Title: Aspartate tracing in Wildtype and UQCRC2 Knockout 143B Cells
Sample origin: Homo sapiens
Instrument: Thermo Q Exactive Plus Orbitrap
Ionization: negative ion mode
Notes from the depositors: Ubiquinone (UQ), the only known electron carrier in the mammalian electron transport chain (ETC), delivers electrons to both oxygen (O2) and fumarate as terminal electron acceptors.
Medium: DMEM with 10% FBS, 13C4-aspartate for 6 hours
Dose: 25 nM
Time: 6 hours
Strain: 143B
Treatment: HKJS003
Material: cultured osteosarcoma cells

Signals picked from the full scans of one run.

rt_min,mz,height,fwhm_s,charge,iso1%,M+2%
8.53,144.065,8.2e5,13,-,-,-
8.53,130.086,7.4e5,4,-,-,-
8.53,170.045,6.9e5,14,1,9,-
8.56,115.075,1.4e6,7,-,-,-
8.56,94.979,1.0e6,13,-,-,-
8.56,191.065,3.8e5,14,-,-,-
8.56,102.055,3.4e5,16,-,-,-
8.56,261.072,7.3e5,14,1,13,-
8.56,341.108,4.1e5,16,-,-,-
8.58,431.090,5.2e6,10,1,14,8
8.60,130.086,7.4e5,6,-,-,-
8.60,146.044,3.1e5,11,-,-,-
8.65,78.957,1.8e6,6,-,-,-
8.65,107.035,3.0e5,11,-,-,-
8.68,96.968,4.6e6,6,-,-,-
8.70,116.070,4.5e5,11,-,-,-
8.70,220.032,2.8e5,14,-,-,-
8.70,306.076,4.5e7,16,1,11,4
8.70,272.088,1.4e6,16,1,13,2
8.70,309.086,1.0e6,15,1,8,5
8.72,121.028,9.0e5,92,-,-,-
8.72,104.034,5.8e5,6,-,-,-
8.72,288.065,4.3e5,16,-,-,-
8.72,130.049,3.6e5,4,-,-,-
8.73,254.078,2.7e5,16,1,13,-
8.75,115.075,1.4e6,9,-,-,-
8.75,106.040,8.0e5,11,-,-,-
8.75,74.023,2.9e5,7,-,-,-
8.75,489.142,2.6e5,13,1,18,-
8.77,96.968,8.0e6,6,-,-,-
8.77,95.960,5.8e5,16,1,10,-
8.79,182.058,6.2e6,16,1,6,-
8.79,214.048,9.8e5,17,-,-,-
8.79,122.984,7.7e5,14,-,-,-
8.79,152.010,4.6e5,16,-,-,-
8.79,280.035,4.1e5,11,-,-,-
8.79,146.037,3.4e5,14,-,-,-
8.82,168.042,3.3e6,14,-,-,-
8.82,244.058,2.7e6,14,1,6,2
8.82,218.034,8.9e5,14,1,8,-
8.82,129.037,6.6e5,7,-,-,-
8.82,228.063,3.1e5,13,-,-,-
8.84,130.086,9.1e5,16,1,8,-
8.84,104.034,8.3e5,11,-,-,-
8.84,114.018,8.0e5,9,-,-,-
8.84,116.070,4.9e5,61,-,-,-
8.86,74.023,5.5e5,7,-,-,-
8.86,132.029,5.4e5,4,-,-,-
8.86,329.111,4.7e5,13,1,13,-
8.86,131.081,3.8e5,6,-,-,-
8.86,123.901,3.3e5,60,-,-,-
8.89,102.055,8.2e6,14,1,5,-
8.89,156.029,4.6e5,16,-,-,-
8.89,131.044,4.4e5,16,-,-,-
8.89,147.042,2.7e5,17,-,-,-
8.91,146.045,6.9e7,16,1,6,1
8.91,128.034,1.4e7,17,-,-,-
8.91,149.054,2.3e6,16,-,-,-
8.94,174.040,3.5e7,16,1,7,1
8.94,178.053,4.2e6,16,-,-,-
8.94,130.050,2.7e6,16,-,-,-
8.94,114.018,8.9e5,7,-,-,-
8.94,177.050,3.8e5,14,-,-,-
8.94,112.039,3.1e5,17,-,-,-
8.94,105.065,2.8e5,16,-,-,-
8.96,129.037,8.4e5,9,1,10,10
8.96,131.081,5.6e5,13,-,-,-
8.96,133.060,3.1e5,16,-,-,-
8.98,94.979,1.0e6,9,-,-,-
8.98,130.086,9.5e5,19,-,-,-
8.98,121.028,9.3e5,29,-,-,-
8.98,115.002,5.7e5,11,-,-,-
9.01,315.080,4.0e5,10,-,-,-
9.03,135.039,4.6e5,6,-,-,-
9.03,166.053,4.1e5,10,1,7,-
9.08,88.039,2.4e6,20,1,5,3
9.08,91.049,1.0e6,16,-,-,-
9.08,119.016,2.5e5,16,-,-,-
9.10,132.029,1.7e7,16,1,5,2
9.10,136.042,8.1e6,16,-,-,-
9.13,123.044,8.9e5,39,-,-,-
9.13,426.022,9.8e5,17,1,11,-
9.15,171.005,6.5e5,13,1,8,-
9.20,106.040,4.3e5,6,-,-,-
9.27,609.083,1.7e6,13,-,-,-
9.27,130.086,9.9e5,9,-,-,-
9.27,210.028,7.6e5,16,1,5,-
9.27,613.139,4.4e5,15,1,25,7
9.28,606.074,1.3e7,13,1,21,7
9.30,143.070,3.3e5,50,-,-,-
9.30,129.054,3.0e5,52,-,-,-
9.30,121.039,2.9e5,52,-,-,-
9.30,610.086,2.9e5,13,1,27,-
9.32,78.958,1.9e6,10,-,-,-
9.32,89.023,4.9e5,36,1,4,-
9.34,166.053,5.5e5,14,-,-,-
9.37,117.018,1.1e6,13,1,6,-
9.37,129.018,5.5e5,16,1,5,-
9.39,168.989,1.8e6,15,1,4,-
9.39,338.988,1.5e6,10,1,7,3
9.39,398.955,4.0e5,8,1,9,3
9.40,476.074,3.9e5,13,-,-,-
9.42,96.968,2.3e6,15,-,-,-
9.42,147.029,1.7e6,15,1,6,-
9.42,166.053,6.1e5,4,1,18,-
9.44,246.967,3.9e5,13,-,-,-
9.49,76.968,5.0e5,83,-,-,-
9.49,194.905,2.8e5,23,-,-,-
9.51,94.979,1.3e6,32,-,-,-
9.51,146.045,6.7e5,13,-,-,-
9.51,166.053,6.5e5,6,-,-,-
9.51,275.125,4.3e5,13,1,13,-
9.56,78.957,1.0e6,4,-,-,-
9.56,116.927,3.1e5,23,-,-,-
9.59,101.023,1.2e6,16,1,5,-
9.59,173.008,4.2e5,13,-,-,-
9.59,121.039,3.0e5,10,-,-,-
9.61,96.968,2.5e6,6,-,-,-
9.61,145.013,1.6e6,12,1,5,-
9.66,96.968,1.2e7,4,-,-,-
9.66,78.957,5.7e6,4,-,-,-
9.66,130.086,8.8e5,20,-,-,-
9.66,229.011,7.5e5,10,1,6,2
9.68,334.879,7.6e5,37,1,7,9
9.68,412.869,2.9e5,28,-,-,-
9.69,314.905,4.3e5,29,-,-,-
9.71,78.957,1.5e7,6,-,-,-
9.73,115.075,1.5e6,49,-,-,-
9.76,610.799,3.1e5,16,1,7,-
9.76,316.868,2.8e5,14,-,-,-
9.78,194.945,1.1e7,16,-,-,-
9.78,176.935,1.0e7,16,-,-,-
9.78,292.923,1.6e6,19,-,-,-
9.78,158.924,1.2e6,17,-,-,-
9.78,130.086,7.1e5,7,-,-,-
9.78,259.022,6.5e5,22,-,-,-
9.78,137.026,5.0e5,4,-,-,-
9.78,414.845,4.5e6,14,1,5,2
9.78,512.822,1.8e6,16,1,6,4
9.80,96.968,2.5e7,10,1,0,1
9.80,78.957,1.8e7,9,-,-,-
9.80,93.033,2.9e6,32,1,8,-
9.80,390.900,4.7e5,14,-,-,-
9.83,121.028,9.2e5,51,-,-,-
9.83,221.059,9.1e5,15,1,7,5
9.83,333.059,3.7e5,18,1,11,2
9.83,129.054,2.9e5,42,-,-,-
9.85,168.989,1.7e6,17,-,-,-
9.88,128.034,8.8e5,13,-,-,-
9.88,106.040,7.2e5,7,1,5,-
9.88,116.070,4.4e5,16,-,-,-
9.88,143.070,3.8e5,54,-,-,-
9.88,107.035,2.7e5,6,-,-,-
9.93,216.928,3.9e5,74,-,-,-
9.97,133.013,2.6e7,15,1,0,2
9.97,96.968,1.6e7,13,-,-,-
9.97,137.026,4.6e6,10,-,-,-
9.97,115.002,3.5e6,15,1,5,3
9.97,134.016,1.3e6,15,-,-,-
9.97,130.086,8.2e5,13,-,-,-
9.97,89.023,7.6e5,6,-,-,-
9.97,119.016,6.0e5,15,-,-,-
10.00,93.033,3.0e6,10,-,-,-
10.00,182.996,3.2e5,16,-,-,-
10.02,505.987,3.6e6,18,1,13,-
10.02,115.075,1.6e6,6,-,-,-
10.02,128.034,8.1e5,9,-,-,-
10.02,89.023,7.5e5,16,-,-,-
10.05,179.055,2.5e6,17,-,-,-
10.05,161.044,3.3e5,22,-,-,-
10.08,527.956,2.8e5,17,-,-,-
10.12,184.000,1.0e6,15,-,-,-
10.12,236.902,7.9e5,22,-,-,-
10.12,254.913,7.7e5,24,-,-,-
10.12,325.184,4.9e5,45,1,20,5
10.12,178.883,4.2e5,74,-,-,-
10.12,311.168,3.7e5,45,-,-,-
10.12,402.994,8.0e5,15,-,-,-
10.12,567.052,5.5e5,13,-,-,-
10.15,568.057,1.3e6,13,1,14,-
10.17,565.047,9.0e6,13,1,18,-
10.17,116.070,4.6e5,70,-,-,-
10.19,93.033,3.0e6,137,-,-,-
10.19,196.894,8.4e5,73,-,-,-
10.19,101.059,3.2e5,57,-,-,-
10.22,143.106,1.2e6,48,-,-,-
10.24,166.053,4.3e5,35,-,-,-
10.24,189.051,3.8e5,16,-,-,-
10.31,123.044,9.7e5,64,-,-,-
10.31,184.984,4.0e5,32,-,-,-
10.34,425.080,3.3e5,15,-,-,-
10.36,116.927,3.2e5,12,-,-,-
10.39,130.086,7.9e5,6,-,-,-
10.39,89.023,4.8e5,19,-,-,-
10.39,132.029,4.1e5,9,-,-,-
10.39,356.999,3.1e5,15,1,7,2
10.39,259.022,2.0e6,14,1,7,2
10.39,401.060,4.5e5,13,1,13,3
10.41,303.083,2.0e6,15,1,13,2
10.41,115.075,1.7e6,25,-,-,-
10.41,285.072,1.3e6,14,1,12,2
10.41,128.034,7.8e5,13,-,-,-
10.44,175.035,3.4e5,15,-,-,-
10.46,132.029,4.0e5,9,-,-,-
10.49,275.088,3.3e5,13,-,-,-
10.51,166.053,5.4e5,10,-,-,-
10.53,89.023,4.7e5,10,-,-,-
10.53,241.011,3.7e5,13,1,9,-
10.53,101.059,3.2e5,70,-,-,-
10.53,129.054,3.0e5,136,-,-,-
10.56,115.075,1.6e6,245,-,-,-
10.56,130.086,7.1e5,10,-,-,-
10.58,166.053,5.4e5,6,-,-,-
10.61,129.091,1.8e6,153,-,-,-
10.61,121.039,3.2e5,57,-,-,-
10.63,106.040,7.0e5,12,-,-,-
10.65,101.023,2.6e5,67,-,-,-
10.68,94.979,1.1e6,48,-,-,-
10.68,166.053,5.8e5,4,-,-,-
10.68,174.946,4.2e5,71,-,-,-
10.68,123.901,2.8e5,7,-,-,-
10.70,130.086,8.1e5,15,-,-,-
10.70,128.034,7.8e5,18,-,-,-
10.70,143.070,3.1e5,60,-,-,-
10.75,78.958,1.7e6,10,-,-,-
10.80,94.979,1.0e6,6,-,-,-
10.80,611.144,3.1e6,15,1,26,-
10.83,667.064,3.0e5,18,1,49,-
10.85,305.068,3.5e5,15,2,27,-
10.85,613.141,3.1e5,15,-,-,-
10.87,123.044,8.7e5,13,-,-,-
10.87,121.028,8.3e5,32,-,-,-
10.90,129.091,1.7e6,80,-,-,-
10.90,89.023,4.1e5,9,-,-,-
10.92,106.040,1.2e6,9,-,-,-
10.92,128.034,7.4e5,23,-,-,-
10.92,166.053,5.8e5,12,-,-,-
10.92,107.035,4.5e5,9,-,-,-
10.92,76.969,4.2e5,115,-,-,-
10.92,121.039,3.2e5,9,-,-,-
10.92,109.039,3.1e5,9,-,-,-
10.92,132.055,2.6e5,10,-,-,-
10.95,94.979,1.1e6,32,-,-,-
10.95,130.086,7.8e5,9,-,-,-
11.00,261.072,3.0e5,16,-,-,-
11.04,247.057,5.6e5,14,1,9,2
11.04,229.046,3.7e5,15,1,10,2
11.09,130.086,6.6e5,4,-,-,-
11.12,482.961,8.8e5,19,1,12,5
11.12,166.053,6.2e5,7,-,-,-
11.16,96.959,2.8e6,9,-,-,-
11.24,338.988,1.9e6,29,1,8,3
11.24,130.086,7.0e5,12,-,-,-
11.24,128.034,6.9e5,12,-,-,-
11.26,194.926,2.8e5,15,-,-,-
11.29,173.008,8.3e5,19,1,8,-
11.29,121.039,2.7e5,20,-,-,-
11.31,89.023,4.2e5,22,-,-,-
11.31,85.028,3.4e5,22,-,-,-
11.36,129.018,6.5e5,19,1,7,-
11.38,111.007,9.6e5,25,1,7,-
11.38,195.032,8.3e5,45,-,-,-
11.38,91.021,2.7e5,200,-,-,-
11.41,191.019,6.1e6,47,1,7,1
11.41,143.106,1.1e6,42,-,-,-
11.41,121.028,8.8e5,10,-,-,-
11.41,89.023,4.1e5,7,-,-,-
11.43,96.968,1.2e6,10,-,-,-
11.43,106.040,6.9e5,18,-,-,-
11.43,166.053,6.1e5,20,-,-,-
11.43,107.035,3.3e5,6,-,-,-
11.43,134.893,3.1e5,26,-,-,-
11.46,78.958,9.3e5,7,-,-,-
11.48,123.044,9.0e5,32,-,-,-
11.53,130.086,6.5e5,13,-,-,-
11.58,101.059,2.6e5,6,-,-,-
11.60,123.044,9.0e5,38,-,-,-
11.60,117.927,2.5e5,38,-,-,-
11.63,96.968,1.1e6,22,-,-,-
11.63,78.958,9.2e5,25,-,-,-
11.68,121.039,2.7e5,6,1,9,-
11.70,143.106,1.2e6,26,-,-,-
11.70,117.018,4.5e5,7,-,-,-
11.70,101.023,2.5e5,82,-,-,-
11.72,130.086,6.8e5,7,-,-,-
11.75,101.059,2.8e5,45,-,-,-
11.75,117.927,2.7e5,9,-,-,-
11.77,116.070,3.0e5,13,-,-,-
11.80,117.018,6.7e5,6,1,4,-
11.82,94.979,1.1e6,13,-,-,-
11.82,121.028,8.8e5,20,-,-,-
11.82,166.053,7.0e5,18,-,-,-
11.82,130.086,6.8e5,15,-,-,-
11.82,128.034,6.8e5,18,-,-,-
11.82,143.070,3.2e5,6,-,-,-
11.92,166.053,7.1e5,4,-,-,-
11.92,116.070,2.7e5,10,-,-,-
11.97,121.039,2.8e5,9,-,-,-
11.97,107.035,2.5e5,15,-,-,-
12.02,78.958,8.1e5,42,-,-,-
12.02,166.053,7.8e5,6,-,-,-
12.04,94.979,1.1e6,12,-,-,-
12.04,128.034,6.8e5,18,-,-,-
12.06,116.927,3.0e6,41,-,-,-
12.11,89.023,3.7e5,16,-,-,-
12.14,116.070,2.6e5,12,-,-,-
12.19,91.021,2.5e5,16,-,-,-
12.23,121.028,8.1e5,6,-,-,-
12.23,130.086,5.6e5,13,-,-,-
12.23,121.039,2.8e5,6,-,-,-
12.26,106.040,9.1e5,6,1,6,-
12.26,96.968,7.8e5,7,-,-,-
12.26,107.035,4.1e5,6,-,-,-
12.33,121.028,8.5e5,9,-,-,-
12.36,94.979,1.2e6,15,-,-,-
12.36,96.968,7.9e5,10,-,-,-
12.36,116.070,2.7e5,7,-,-,-
12.41,166.053,7.5e5,15,-,-,-
12.41,76.969,4.4e5,77,-,-,-
12.43,89.023,3.8e5,15,1,5,67
12.43,145.097,3.7e5,9,-,-,-
12.45,121.039,3.2e5,6,-,-,-
12.45,116.070,2.8e5,17,1,8,-
12.48,94.979,1.2e6,9,-,-,-
12.48,166.053,7.3e5,7,-,-,-
12.48,130.086,6.7e5,19,-,-,-
12.48,240.870,3.5e5,64,-,-,-
12.50,143.106,1.2e6,22,-,-,-
12.50,123.044,9.0e5,22,-,-,-
12.50,128.034,6.4e5,13,-,-,-
12.50,143.070,3.0e5,12,-,-,-
12.50,238.869,2.7e5,66,-,-,-
12.53,116.927,3.5e6,34,-,-,-
12.53,145.097,5.1e5,15,1,8,-
12.53,107.035,3.6e5,19,-,-,-
12.55,129.054,3.0e5,20,-,-,-
12.55,237.870,2.7e5,61,-,-,-
12.58,89.023,4.1e5,17,-,-,-
12.65,93.033,2.7e6,29,-,-,-
12.65,129.091,1.6e6,34,-,-,-
12.65,166.053,7.1e5,6,-,-,-
12.67,106.040,9.7e5,13,1,6,-
12.67,123.044,9.1e5,23,-,-,-
12.67,121.028,8.8e5,19,-,-,-
12.75,128.034,7.5e5,10,-,-,-
12.75,101.059,2.9e5,23,-,-,-
12.75,110.023,2.7e5,7,1,6,-
12.77,320.062,2.7e6,15,1,13,-
12.77,302.051,2.1e6,15,1,12,3
12.77,121.028,8.9e5,7,-,-,-
12.77,240.051,7.1e5,15,-,-,-
12.77,419.987,6.0e5,12,1,20,5
12.77,116.070,2.7e5,20,-,-,-
12.77,342.043,2.8e5,17,1,14,-
12.79,143.070,3.1e5,9,-,-,-
12.87,78.958,5.6e5,22,-,-,-
12.94,121.039,3.2e5,13,-,-,-
12.99,94.979,1.1e6,7,-,-,-
12.99,166.053,6.9e5,4,-,-,-
12.99,89.023,4.0e5,4,-,-,-
12.99,101.059,3.0e5,22,-,-,-
13.06,89.023,4.0e5,6,1,5,70
13.08,143.106,1.1e6,20,-,-,-
13.08,166.053,7.3e5,6,-,-,-
13.08,128.034,7.3e5,49,-,-,-
13.08,130.086,6.7e5,10,-,-,-
13.08,109.039,2.8e5,12,-,-,-
13.08,116.070,2.6e5,12,-,-,-
13.11,129.091,1.7e6,26,-,-,-
13.11,129.054,3.0e5,31,1,9,-
13.11,101.023,2.8e5,39,-,-,-
13.13,123.044,9.3e5,6,-,-,-
13.16,121.028,8.8e5,10,-,-,-
13.16,173.103,8.5e5,23,1,7,-
13.16,89.023,4.0e5,4,-,-,-
13.16,143.070,3.2e5,10,-,-,-
13.16,131.081,3.0e5,25,-,-,-
13.18,96.968,5.8e5,38,-,-,-
13.21,107.035,3.1e5,16,-,-,-
13.25,166.053,7.6e5,10,-,-,-
13.25,153.066,3.6e5,38,1,9,-
13.28,143.106,1.1e6,20,-,-,-
13.35,143.070,3.3e5,10,-,-,-
13.37,76.969,4.3e5,47,-,-,-
13.37,91.021,2.7e5,12,-,-,-
13.40,94.979,1.2e6,12,-,-,-
13.40,123.044,9.2e5,10,-,-,-
13.40,121.028,8.8e5,7,-,-,-
13.45,129.054,2.9e5,39,-,-,-
13.50,101.059,3.0e5,55,-,-,-
13.52,166.053,7.8e5,16,-,-,-
13.52,130.086,5.9e5,23,-,-,-
13.54,123.044,8.8e5,6,-,-,-
13.54,143.070,3.3e5,10,-,-,-
13.57,106.040,9.7e5,4,-,-,-
13.57,91.021,2.9e5,9,-,-,-
13.67,130.086,5.8e5,6,-,-,-
13.69,143.070,3.2e5,6,-,-,-
13.71,94.979,1.1e6,20,-,-,-
13.71,121.028,8.7e5,9,-,-,-
